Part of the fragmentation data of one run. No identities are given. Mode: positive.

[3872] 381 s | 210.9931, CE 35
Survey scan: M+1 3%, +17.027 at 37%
[43.0177,100], [55.0541,51], [57.0698,40], [59.0602,58], [67.0541,54],
[81.0446,39], [93.9734,31], [95.0854,42], [151.1227,33], [157.9674,29],
[186.1862,31], [193.1335,44]

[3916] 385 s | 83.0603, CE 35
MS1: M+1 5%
[42.0337,100]

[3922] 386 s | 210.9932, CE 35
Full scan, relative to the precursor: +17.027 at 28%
[43.0177,100], [55.0540,59], [59.0603,33], [95.0853,39], [109.1009,36],
[122.9885,28], [136.9452,30], [160.0612,34]

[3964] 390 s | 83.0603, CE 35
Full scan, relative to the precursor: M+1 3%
[42.0337,100]

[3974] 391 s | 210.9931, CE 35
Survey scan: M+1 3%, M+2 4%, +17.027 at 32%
[43.0178,100], [55.0540,76], [59.0602,88], [73.0322,48], [81.0697,73],
[95.0855,94], [107.0852,55], [117.0812,47], [203.9199,55]

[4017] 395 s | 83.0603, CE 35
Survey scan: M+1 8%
[42.0337,100]

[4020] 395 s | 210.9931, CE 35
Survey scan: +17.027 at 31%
[43.0178,77], [46.9674,28], [55.0541,62], [59.0602,100], [67.0540,58],
[68.9812,38], [85.0140,29], [95.0854,58], [97.9170,34], [107.0852,48],
[134.9722,32], [193.1331,45]

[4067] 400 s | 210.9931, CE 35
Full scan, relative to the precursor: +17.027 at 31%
[43.0177,100], [55.0541,74], [59.0602,92], [70.0650,30], [81.0446,62],
[81.0696,44], [82.0525,43], [87.9540,28], [95.0854,67], [107.0854,33],
[108.1273,32], [109.0641,36], [134.9723,39], [167.0555,30]

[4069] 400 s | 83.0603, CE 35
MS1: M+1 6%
[42.0337,100]

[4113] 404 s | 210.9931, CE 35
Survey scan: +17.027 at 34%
[43.0177,100], [55.0541,70], [59.0602,44], [67.0539,38], [69.0697,46],
[75.8963,32], [81.0443,44], [81.0696,45], [95.0853,75], [141.1334,35],
[167.8095,46]

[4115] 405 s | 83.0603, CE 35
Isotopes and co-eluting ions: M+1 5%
[42.0337,100]

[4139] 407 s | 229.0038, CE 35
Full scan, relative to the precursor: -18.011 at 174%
[43.0178,65], [55.0540,57], [57.0697,46], [60.0442,100], [67.0540,31],
[83.0854,39], [95.0853,84], [109.1009,37], [127.9558,41], [145.9664,97],
[146.9667,51], [163.9769,75], [187.9769,59], [205.9876,60]

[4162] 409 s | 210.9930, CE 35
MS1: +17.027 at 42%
[41.0386,42], [43.0177,100], [55.0540,47], [57.0697,40], [59.0602,92],
[67.0540,53], [81.0696,55], [95.0603,48], [95.0852,56], [156.9912,37],
[193.0662,36]

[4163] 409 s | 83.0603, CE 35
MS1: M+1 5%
[42.0337,100]

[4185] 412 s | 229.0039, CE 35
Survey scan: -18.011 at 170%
[43.0178,76], [55.0541,40], [57.0697,50], [60.0442,83], [67.0540,55],
[81.0696,43], [85.9453,53], [95.0852,100], [127.9558,47], [145.9662,71],
[146.9668,33], [187.9773,46], [188.9770,61], [205.9870,60]

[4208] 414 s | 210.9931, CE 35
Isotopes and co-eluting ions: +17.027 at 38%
[43.0177,100], [55.0541,41], [59.0602,58], [63.8853,35], [81.0445,45],
[81.0694,42], [82.0523,35], [91.0542,43], [95.0855,42], [112.9398,37],
[149.1759,42], [152.9348,36], [154.9400,31], [179.9140,36]

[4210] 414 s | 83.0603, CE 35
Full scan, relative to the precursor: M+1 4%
[42.0337,100]

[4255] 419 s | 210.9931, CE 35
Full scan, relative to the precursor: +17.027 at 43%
[43.0177,100], [55.0542,74], [55.0767,53], [59.0602,53], [64.9085,41],
[70.0649,68], [72.0807,46], [78.9898,38], [81.0447,41], [81.0697,74],
[95.0854,46], [135.9567,48], [165.1391,43], [194.1371,47]

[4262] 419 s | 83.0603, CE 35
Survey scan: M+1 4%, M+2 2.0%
[42.0337,100]

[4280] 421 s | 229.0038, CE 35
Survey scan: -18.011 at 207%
[43.0177,74], [55.0541,58], [60.0442,82], [67.0541,58], [69.0696,41],
[95.0853,100], [127.9556,50], [145.9662,93], [146.9666,42], [163.9768,37],
[187.9768,78], [188.9771,58], [202.2515,35], [206.9887,43]

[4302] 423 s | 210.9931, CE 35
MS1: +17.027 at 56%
[43.0178,100], [57.9281,36], [59.0601,42], [67.0541,60], [70.0649,54],
[81.0696,67], [95.0852,46], [144.1688,43], [149.9534,41], [153.9671,41]

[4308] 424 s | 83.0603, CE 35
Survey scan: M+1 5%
[42.0337,100]

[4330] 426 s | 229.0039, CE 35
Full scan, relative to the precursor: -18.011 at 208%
[43.0177,77], [55.0541,49], [60.0443,58], [67.0540,50], [85.9451,46],
[95.0853,81], [127.9554,62], [128.9560,45], [145.9663,100], [163.9770,49],
[164.9774,46], [187.9771,57], [188.9771,46], [217.0419,46]

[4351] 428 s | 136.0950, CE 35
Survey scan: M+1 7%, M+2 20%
[91.0540,4], [92.0573,100], [119.0350,2], [119.0682,7], [136.0947,42]

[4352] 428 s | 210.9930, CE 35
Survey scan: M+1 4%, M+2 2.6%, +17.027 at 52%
[43.0177,100], [50.9541,32], [55.0541,62], [78.0668,38], [83.9934,37],
[115.8561,35], [134.9724,48]

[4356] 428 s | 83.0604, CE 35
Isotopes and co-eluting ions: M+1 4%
[42.0337,100]

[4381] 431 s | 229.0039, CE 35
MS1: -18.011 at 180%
[43.0177,100], [55.0541,67], [57.0696,47], [67.0541,41], [69.0696,35],
[95.0853,59], [120.8391,31], [127.9557,44], [145.9663,100], [146.9665,56],
[163.9761,43], [182.1432,34], [187.9763,34], [206.9881,47]

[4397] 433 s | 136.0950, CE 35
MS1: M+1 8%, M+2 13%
[91.0539,3], [92.0573,100], [119.0681,7], [136.0947,38]

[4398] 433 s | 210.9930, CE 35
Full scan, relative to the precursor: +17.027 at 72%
[43.0177,91], [70.0651,100], [76.0136,75], [87.0128,69], [186.0011,74],
[193.1702,99]

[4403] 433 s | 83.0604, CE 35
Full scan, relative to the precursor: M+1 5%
[42.0337,100]

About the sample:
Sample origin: Homo sapiens
Acquired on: Thermo Orbitrap Fusion Lumos Tribrid
Treatment: untreated control
Health: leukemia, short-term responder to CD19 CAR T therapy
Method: HILIC positive mode
Material: CAR-T cells
Run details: outcome: Short term responders
Study: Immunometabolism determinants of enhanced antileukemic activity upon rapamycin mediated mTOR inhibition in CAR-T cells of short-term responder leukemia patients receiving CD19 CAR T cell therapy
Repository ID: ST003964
